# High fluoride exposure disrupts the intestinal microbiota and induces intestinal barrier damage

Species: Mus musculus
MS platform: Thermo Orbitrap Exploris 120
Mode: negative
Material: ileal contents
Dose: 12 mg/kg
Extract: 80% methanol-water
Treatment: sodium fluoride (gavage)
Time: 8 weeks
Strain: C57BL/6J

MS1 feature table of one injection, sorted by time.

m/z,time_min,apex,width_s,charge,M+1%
284.161,3.29,1.6e6,3,1,14
128.035,3.29,8.8e5,2,-,-
356.109,3.29,7.0e5,2,1,15
329.090,3.29,5.5e5,2,-,-
224.056,3.29,4.3e5,2,-,-
576.245,3.29,8.7e5,2,1,30
315.096,3.29,8.6e5,2,1,20
275.103,3.29,7.8e5,2,1,17
393.038,3.29,5.7e5,2,1,21
609.217,3.29,4.2e5,2,1,37
290.114,3.30,8.4e5,2,1,14
321.100,3.30,4.2e5,3,-,-
87.009,3.30,1.7e6,11,-,-
387.122,3.30,6.0e5,3,1,17
726.341,3.30,4.3e5,2,1,53
278.106,3.30,4.2e5,3,1,13
543.241,3.30,3.9e5,2,1,21
316.130,3.31,4.9e5,2,-,-
252.087,3.31,6.4e5,2,1,13
138.056,3.31,5.1e5,2,-,-
286.177,3.32,3.0e6,2,1,15
383.091,3.32,2.6e6,3,1,19
258.044,3.32,8.5e5,3,1,10
182.046,3.32,4.5e5,2,-,-
260.104,3.33,1.5e6,2,1,13
358.161,3.33,1.1e6,4,1,15
310.177,3.33,7.0e5,2,1,15
243.171,3.33,7.4e5,2,1,11
342.166,3.34,6.2e5,2,-,-
305.069,3.34,3.9e5,3,1,19
427.233,3.34,7.9e5,3,1,27
293.150,3.34,4.1e5,2,-,-
212.092,3.34,1.8e6,2,1,11
75.009,3.35,1.5e6,2,-,-
524.272,3.35,7.1e5,3,1,28
269.041,3.36,2.9e6,2,1,11
228.087,3.36,2.6e6,6,1,13
258.134,3.36,1.7e6,2,1,10
413.099,3.36,1.6e6,1,1,19
240.036,3.36,1.0e6,5,1,8
352.052,3.36,7.9e5,3,-,-
137.024,3.36,7.0e5,3,1,11
162.056,3.36,5.8e5,3,1,10
421.161,3.36,4.6e5,2,-,-
231.038,3.36,4.2e5,8,-,-
231.020,3.36,4.1e5,8,2,19
346.132,3.36,1.3e6,2,1,17
408.089,3.36,6.2e5,2,1,15
370.880,3.36,4.5e5,3,1,16
305.970,3.36,3.7e5,3,-,-
385.106,3.37,2.8e6,3,1,17
366.886,3.37,1.6e6,3,1,13
422.156,3.37,1.0e6,2,1,20
391.136,3.37,4.8e5,2,1,34
425.101,3.38,1.2e6,3,1,21
289.165,3.38,3.9e5,2,-,-
427.118,3.38,6.9e5,3,1,22
263.140,3.38,5.7e5,2,1,16
246.098,3.38,4.4e5,2,-,-
75.009,3.39,1.4e6,1,-,-
365.196,3.39,7.1e5,2,1,24
279.119,3.39,5.0e5,2,-,-
293.098,3.39,4.1e5,2,-,-
252.100,3.39,4.0e5,2,-,-
376.965,3.39,3.7e5,2,-,-
313.086,3.40,4.7e5,3,1,17
539.249,3.40,1.8e6,2,1,28
470.261,3.40,1.6e6,2,1,20
356.182,3.40,6.1e5,3,1,17
311.116,3.41,5.9e5,3,1,18
259.118,3.41,4.4e5,4,1,13
75.009,3.41,1.4e6,4,-,-
350.163,3.41,4.0e5,3,1,14
243.171,3.42,7.3e5,3,1,14
281.106,3.42,6.6e5,3,1,11
402.133,3.42,5.3e5,2,1,18
272.113,3.42,4.8e5,4,1,14
395.207,3.42,4.3e5,7,-,-
421.136,3.42,3.0e6,2,1,19
411.107,3.42,7.4e5,2,1,17
613.319,3.42,6.8e5,2,1,32
270.098,3.42,6.4e5,2,1,14
375.130,3.42,6.1e5,2,1,15
325.072,3.42,4.9e5,2,-,-
555.278,3.42,3.7e5,3,1,24
246.098,3.43,8.5e5,2,1,12
259.155,3.43,5.8e5,2,1,16
411.074,3.43,5.1e5,3,1,19
340.053,3.43,4.1e5,2,-,-
665.256,3.43,3.8e5,2,1,34
358.197,3.43,3.9e5,3,-,-
271.047,3.44,1.0e6,2,1,16
377.123,3.45,2.8e6,2,1,20
331.118,3.45,5.4e5,2,-,-
407.080,3.45,5.0e5,4,1,22
388.172,3.45,5.4e5,2,1,20
367.095,3.45,4.3e5,2,-,-
333.134,3.46,1.7e6,2,1,19
485.224,3.46,1.6e6,2,-,-
260.150,3.46,3.3e6,2,1,14
274.129,3.46,2.2e6,2,1,13
351.068,3.46,1.8e6,2,1,16
411.087,3.46,4.2e5,3,1,26
387.166,3.46,3.9e5,6,-,-
75.009,3.47,1.4e6,2,-,-
425.102,3.47,6.1e5,3,1,22
333.101,3.47,4.2e5,3,1,17
258.134,3.47,2.2e6,2,1,12
559.225,3.47,1.0e6,2,1,25
486.222,3.47,5.2e5,3,-,-
321.129,3.47,3.7e5,2,1,18
253.017,3.48,3.0e6,3,1,13
243.171,3.48,1.1e6,2,1,12
387.122,3.49,1.1e6,3,1,19
302.150,3.49,7.6e5,2,1,19
429.194,3.49,6.7e5,3,1,25
289.075,3.49,1.6e6,3,1,12
259.075,3.49,1.3e6,2,1,10
259.155,3.49,6.2e5,2,1,13
212.002,3.50,1.4e6,5,1,9
511.138,3.50,7.3e5,3,1,27
295.121,3.50,5.5e5,3,-,-
300.181,3.50,3.9e5,2,1,20
300.135,3.50,5.7e5,4,-,-
285.170,3.51,1.3e6,2,1,17
392.146,3.51,3.8e5,2,1,19
75.009,3.51,1.4e6,2,-,-
397.186,3.51,7.8e5,2,1,22
309.101,3.51,7.1e5,8,-,-
351.147,3.51,6.3e5,3,1,13
440.251,3.51,6.3e5,2,1,26
364.150,3.51,5.8e5,2,1,23
273.091,3.51,5.0e5,3,1,11
363.144,3.52,1.2e6,2,-,-
332.080,3.52,5.7e5,3,1,16
377.123,3.52,4.3e5,2,-,-
350.126,3.52,3.8e5,3,1,15
447.154,3.53,1.3e6,2,1,21
406.117,3.53,4.0e5,3,1,22
363.111,3.53,3.8e5,3,-,-
165.019,3.53,2.2e6,10,1,8
75.009,3.54,1.5e6,4,-,-
512.272,3.54,4.8e5,2,1,31
87.009,3.54,1.7e6,12,-,-
339.057,3.55,5.7e5,3,1,15
277.155,3.55,5.5e5,2,1,16
301.140,3.56,5.9e5,2,1,12
365.080,3.56,3.2e6,3,1,17
239.038,3.56,5.2e5,3,-,-
408.169,3.56,4.1e5,3,1,17
215.092,3.57,7.7e5,5,-,-
246.098,3.57,6.2e5,4,1,11
222.026,3.57,4.0e5,2,-,-
363.180,3.57,7.2e5,2,1,22
323.116,3.57,6.4e5,3,1,16
189.858,3.57,6.4e5,33,-,-
196.007,3.57,5.5e5,4,-,-
662.320,3.58,1.1e6,3,1,34
365.127,3.58,9.2e5,3,1,20
435.140,3.58,5.8e5,2,1,23
259.118,3.58,3.9e5,2,-,-
323.162,3.58,7.4e5,2,1,16
350.181,3.58,5.1e5,2,1,21
242.103,3.58,3.9e5,3,-,-
417.248,3.58,3.8e5,2,1,23
187.861,3.59,1.0e6,34,-,-
328.122,3.59,5.5e5,3,1,17
293.063,3.59,2.6e6,3,1,10
411.201,3.59,7.0e5,4,1,27
340.223,3.59,4.0e5,2,1,16
393.191,3.60,5.2e5,2,1,20
401.173,3.60,3.9e5,2,-,-
213.963,3.60,7.9e5,12,-,-
323.080,3.60,4.2e5,3,-,-
306.119,3.60,3.9e5,2,-,-
213.076,3.61,1.0e6,2,1,13
300.192,3.61,5.6e5,2,-,-
186.113,3.61,4.7e5,2,-,-
277.155,3.61,1.5e6,2,1,15
361.140,3.61,7.2e5,2,1,22
229.144,3.62,8.5e5,2,1,13
409.222,3.62,4.4e5,4,1,29
378.200,3.62,4.1e5,4,-,-
403.154,3.62,3.8e5,2,1,21
375.108,3.62,2.7e6,2,1,20
228.124,3.62,4.2e5,3,1,14
345.098,3.62,3.7e5,3,-,-
379.096,3.63,6.7e5,2,1,22
227.982,3.63,4.0e5,4,-,-
172.097,3.63,3.9e5,2,-,-
287.056,3.63,6.7e5,3,1,13
413.199,3.63,4.6e5,3,1,23
395.079,3.63,3.9e5,3,1,23
511.138,3.64,5.9e5,3,1,26
190.050,3.64,5.3e5,2,-,-
411.238,3.64,4.9e5,4,1,25
171.066,3.64,4.7e5,3,-,-
481.243,3.64,4.3e5,3,1,32
230.103,3.65,1.7e6,2,1,11
285.170,3.65,9.7e5,2,1,13
342.191,3.65,7.4e5,2,1,20
212.092,3.65,4.6e5,2,-,-
377.196,3.65,1.7e6,4,-,-
381.227,3.65,1.3e6,3,1,25
321.145,3.65,9.5e5,2,1,16
192.066,3.65,8.4e5,2,1,12
347.134,3.65,5.7e5,2,1,20
551.369,3.65,5.6e5,2,1,35
404.174,3.65,5.0e5,2,1,26
325.075,3.65,4.9e5,3,1,20
323.161,3.65,3.9e5,2,1,18
516.263,3.66,2.8e6,3,1,31
427.233,3.66,1.7e6,3,1,22
395.207,3.66,1.2e6,2,1,25
591.153,3.66,3.9e5,3,1,38
317.124,3.67,2.2e6,2,1,15
365.080,3.67,1.9e6,3,1,17
364.179,3.67,1.5e6,3,1,16
112.985,3.67,7.4e5,61,-,-
87.009,3.67,1.6e6,2,1,4
131.071,3.67,1.5e6,2,1,7
379.212,3.67,1.3e6,3,1,25
635.271,3.67,6.2e5,2,1,43
318.101,3.67,4.3e5,3,1,18
546.273,3.68,7.4e5,4,1,33
311.140,3.68,5.2e5,2,1,20
261.134,3.68,4.6e5,3,-,-
172.098,3.69,1.3e6,2,1,10
378.158,3.69,1.0e6,3,1,18
513.155,3.69,6.1e5,3,1,26
409.059,3.69,5.4e5,6,1,21
392.137,3.69,4.2e5,3,1,20
240.124,3.70,1.7e6,2,1,13
361.222,3.70,2.2e6,3,1,21
75.009,3.70,1.5e6,6,-,-
487.236,3.70,1.0e6,3,1,24
406.153,3.70,8.4e5,3,1,24
304.103,3.70,4.7e5,2,-,-
349.201,3.70,4.5e5,3,1,20
320.117,3.71,7.5e5,3,1,16
349.149,3.71,2.6e6,2,1,17
207.069,3.71,4.7e5,4,-,-
411.201,3.72,5.3e5,3,1,28
483.205,3.72,4.6e5,3,1,26
306.137,3.72,6.6e5,3,1,16
369.064,3.72,6.2e5,3,1,21
533.358,3.73,3.8e5,2,1,29
111.081,3.73,4.7e5,2,-,-
202.108,3.74,9.3e5,2,-,-
187.007,3.74,9.3e5,4,1,10
229.108,3.74,5.2e5,2,-,-
344.116,3.74,4.0e5,2,-,-
413.123,3.74,9.6e5,3,1,19
287.186,3.74,5.5e5,3,1,17
243.160,3.74,4.8e5,2,-,-
262.111,3.75,1.3e6,3,1,13
425.217,3.75,1.1e6,3,1,25
442.207,3.75,6.4e5,2,1,24
415.188,3.75,6.2e5,2,1,27
457.280,3.75,5.2e5,3,1,25
231.077,3.75,3.9e5,2,-,-
440.272,3.75,3.8e5,4,-,-
301.071,3.75,1.4e6,2,1,19
256.118,3.75,1.4e6,5,-,-
243.143,3.75,4.2e5,2,-,-
517.266,3.75,3.8e5,3,-,-
304.176,3.75,3.8e5,2,-,-
346.132,3.75,3.7e5,5,-,-
163.040,3.76,1.5e6,6,-,-
317.114,3.76,1.1e6,2,1,17
264.087,3.76,9.4e5,2,1,16
381.112,3.76,8.5e5,3,-,-
148.043,3.76,3.8e5,2,-,-
128.010,3.76,3.8e5,28,-,-
578.416,3.76,3.7e5,3,1,41
377.196,3.76,7.2e5,3,-,-
395.243,3.77,1.3e6,2,1,28
323.161,3.77,5.8e5,2,1,20
686.372,3.77,4.3e5,2,-,-
498.252,3.77,2.2e6,4,1,38
676.336,3.77,9.6e5,3,-,-
305.150,3.77,4.0e5,2,-,-
365.196,3.78,1.5e6,3,1,20
285.170,3.78,1.1e6,2,-,-
364.160,3.78,4.8e5,1,-,-
300.145,3.78,7.9e5,2,-,-
317.139,3.78,7.9e5,1,-,-
403.142,3.78,6.4e5,3,-,-
322.132,3.78,4.2e5,4,-,-
297.118,3.78,4.0e5,2,-,-
473.322,3.78,3.7e5,2,-,-
529.266,3.79,2.2e6,3,-,-
802.439,3.79,6.8e5,1,1,57
831.381,3.79,5.9e5,2,-,-
349.131,3.79,4.7e5,5,-,-
389.126,3.79,4.3e5,4,-,-
718.382,3.79,4.2e5,2,-,-
251.059,3.79,3.9e5,4,-,-
329.102,3.79,1.7e6,2,1,17
646.196,3.79,9.2e5,3,-,-
648.199,3.79,5.5e5,4,-,-
423.168,3.79,4.5e5,12,-,-
940.543,3.79,4.4e5,4,1,78
375.109,3.79,4.0e5,2,-,-
125.068,3.80,1.5e6,3,-,-
663.107,3.80,5.0e5,3,-,-
125.065,3.80,4.8e5,2,-,-
929.459,3.80,4.8e5,3,-,-
550.185,3.80,4.5e5,3,-,-
677.339,3.80,3.9e5,4,-,-
125.318,3.80,3.7e5,2,-,-
568.255,3.80,1.8e6,4,1,42
830.376,3.80,1.2e6,2,-,-
743.414,3.80,1.0e6,2,-,-
885.406,3.80,7.7e5,3,-,-
363.180,3.80,5.8e5,4,-,-
402.980,3.80,5.7e5,2,-,-
661.109,3.80,5.6e5,4,-,-
255.822,3.80,5.2e5,9,-,-
757.393,3.80,4.0e5,3,-,-
397.222,3.81,1.1e6,3,-,-
852.492,3.81,6.7e5,2,1,47
381.191,3.81,5.7e5,3,-,-
390.157,3.81,1.3e6,3,-,-
499.983,3.81,9.3e5,1,-,-
351.217,3.82,1.9e6,3,-,-
485.221,3.82,1.6e6,4,-,-
884.401,3.82,1.5e6,3,-,-
206.082,3.82,1.2e6,2,-,-
257.819,3.82,5.5e5,4,-,-
516.287,3.82,5.1e5,3,-,-
674.320,3.82,1.5e6,3,1,34
397.099,3.82,4.7e5,4,-,-
386.126,3.82,4.1e5,3,-,-
321.046,3.82,5.9e5,3,-,-
284.150,3.82,4.9e5,2,-,-
201.802,3.82,4.8e5,8,-,-
181.054,3.82,4.5e5,3,-,-
377.146,3.82,4.0e5,7,-,-
413.199,3.82,3.7e5,4,-,-
304.614,3.83,7.2e5,2,-,-
361.129,3.83,6.7e5,3,-,-
453.248,3.83,6.2e5,2,-,-
289.165,3.83,5.5e5,2,-,-
165.055,3.83,5.3e5,2,-,-
332.116,3.83,3.9e5,6,-,-
334.132,3.83,1.1e6,4,-,-
236.092,3.83,6.5e5,2,-,-
924.550,3.83,5.3e5,4,1,89
317.105,3.83,4.6e5,2,-,-
395.206,3.84,3.3e6,2,1,24
327.086,3.84,2.6e6,2,1,16
886.411,3.84,4.6e5,4,1,58
258.134,3.84,2.0e6,2,1,15
301.107,3.84,3.9e5,2,-,-
534.281,3.84,3.7e5,4,-,-
521.359,3.85,1.9e6,2,1,33
240.124,3.85,9.2e5,2,-,-
466.292,3.85,5.4e5,3,-,-
527.155,3.85,5.4e5,2,-,-
211.061,3.85,4.3e5,2,-,-
478.280,3.85,7.3e5,2,1,27
331.121,3.85,6.3e5,4,-,-
544.338,3.86,2.8e6,2,1,33
376.142,3.86,1.9e6,5,-,-
171.066,3.86,1.0e6,3,-,-
317.115,3.86,9.9e5,2,1,25
245.093,3.86,8.4e5,2,-,-
393.064,3.86,6.3e5,4,-,-
244.155,3.86,5.8e5,2,-,-
598.265,3.86,4.9e5,4,1,34
507.258,3.86,1.4e6,3,1,31
231.123,3.86,1.3e6,2,1,15
374.127,3.86,6.0e5,6,-,-
287.149,3.86,5.1e5,4,-,-
302.160,3.87,4.6e5,2,-,-
303.606,3.87,3.8e5,4,-,-
481.243,3.87,3.7e5,6,-,-
333.110,3.87,7.4e5,2,1,15
288.181,3.87,5.2e5,2,-,-
485.275,3.88,2.8e6,4,-,-
379.211,3.88,1.9e6,3,1,25
363.180,3.88,5.8e5,3,1,26
526.247,3.88,5.1e5,13,-,-
573.246,3.88,2.0e6,2,1,35
425.253,3.88,1.7e6,3,1,30
571.350,3.88,4.7e5,2,1,41
348.148,3.88,4.2e5,3,-,-
471.259,3.88,3.7e5,3,-,-
268.118,3.89,1.0e6,2,1,13
239.092,3.89,9.3e5,2,1,16
515.267,3.89,1.1e6,3,-,-
327.123,3.89,8.5e5,2,1,26
204.066,3.89,5.2e5,2,-,-
513.342,3.89,4.3e5,4,-,-
362.163,3.90,8.7e5,4,1,17
347.116,3.90,8.3e5,4,1,17
473.257,3.90,1.3e6,3,1,31
377.196,3.90,8.2e5,3,1,23
241.108,3.90,5.4e5,3,-,-
